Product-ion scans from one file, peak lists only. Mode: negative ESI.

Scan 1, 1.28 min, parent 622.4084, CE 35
145.9595(10000) / 405.4011(9521) / 241.2307(8652)
157.8644(8447) / 52.9819(7617)

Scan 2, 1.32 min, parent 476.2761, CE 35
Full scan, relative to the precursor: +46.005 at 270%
279.2326(10000) / 399.7297(3074) / 404.9435(3049)
292.1635(3047) / 292.1960(2861) / 154.1591(2812)
221.0456(2661)

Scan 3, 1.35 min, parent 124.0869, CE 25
79.9557(10000) / 94.0282(1785) / 93.9685(1619)
69.9087(1477)

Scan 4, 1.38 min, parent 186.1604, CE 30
65.9968(10000) / 102.0083(8901) / 130.0030(7061)
157.9985(4888) / 142.0032(4529) / 182.0058(3362)
57.8910(2966) / 59.0685(2896)

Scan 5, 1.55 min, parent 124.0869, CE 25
79.9559(10000)

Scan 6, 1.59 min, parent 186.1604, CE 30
102.0080(10000) / 65.9968(7964) / 142.0034(3926)
130.0031(3733) / 125.0956(3474) / 157.9987(3462)
86.8709(2283) / 152.0138(1927) / 155.9460(1786)
62.0376(1558)

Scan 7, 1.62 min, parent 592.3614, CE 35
91.4844(10000) / 283.2640(2905) / 227.5120(2083)
69.0625(2078) / 214.6575(1985) / 208.3221(1940)
90.6898(1895) / 65.5499(1642) / 50.4371(1536)

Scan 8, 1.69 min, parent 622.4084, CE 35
333.2101(10000) / 182.1586(9224) / 356.6719(8994)
89.9424(7227) / 57.9048(6523)

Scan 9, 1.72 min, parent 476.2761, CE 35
317.0643(10000) / 169.9166(9507) / 453.7013(9038)
144.0975(8442) / 82.0378(8306) / 113.1202(8135)

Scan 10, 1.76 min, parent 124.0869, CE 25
79.9559(10000) / 99.3210(1666) / 66.6692(1622)
72.2957(1533) / 88.1891(1508) / 53.6069(1373)
64.8652(1326)

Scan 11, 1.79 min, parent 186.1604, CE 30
65.9968(10000) / 102.0080(9756) / 157.9986(6831)
125.0957(4824) / 142.0025(3718) / 156.0610(2993)
99.9243(2844) / 157.1988(2773)

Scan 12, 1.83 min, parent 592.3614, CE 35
243.9212(10000) / 497.7001(9272) / 92.9544(8613)
74.0419(7778) / 152.0799(7710) / 52.9062(7046)

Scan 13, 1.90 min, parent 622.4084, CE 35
91.4824(10000) / 91.4886(9062) / 314.5927(4221)
262.0264(4009) / 244.3797(3831)

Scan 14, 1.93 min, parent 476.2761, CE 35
91.4858(10000) / 173.0603(2937) / 444.7142(2710)
329.6901(2690) / 148.2070(2637) / 65.2616(2462)
122.4132(2423)

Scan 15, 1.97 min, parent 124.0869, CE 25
79.9558(10000) / 78.0196(1290)

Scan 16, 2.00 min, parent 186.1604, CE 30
102.0079(10000) / 65.9968(9312) / 157.9978(6646)
142.0034(3308)

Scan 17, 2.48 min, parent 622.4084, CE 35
555.1349(10000) / 602.8209(8706) / 245.8432(8701)
135.0053(8462) / 88.9827(6982) / 52.0537(5786)

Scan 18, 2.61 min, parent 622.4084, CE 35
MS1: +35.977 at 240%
563.0301(10000) / 95.9145(9385) / 178.0593(8823)
169.8575(8428) / 176.0301(7959)

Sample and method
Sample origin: Homo sapiens
Instrument: Thermo LTQ XL
Study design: Lipidomic profiling of lung tissue from non-small cell lung cancer patients (adenocarcinoma and squamous cell carcinoma) to find discriminant lipids. Tumor tissue was compared with paired adjacent and distant normal tissue, with discovery and validation sets.
Preparation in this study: Tissue homogenized in 80% methanol, then dichloromethane/methanol (3:1) for lipids; dried extract. UPLC on C18 (50 x 2.1 mm, 1.7 um) with HRMS on Thermo LTQ XL, positive and negative modes.
Material: lung tissue
Run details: chromatography: Reversed phase; ACQUITY UPLC BEH C18 (50 x 2.1mm,1.7um)
Study: Tissue Lipidomic Profiling for Detection of Non-Small Cell Lung Cancer
Accession: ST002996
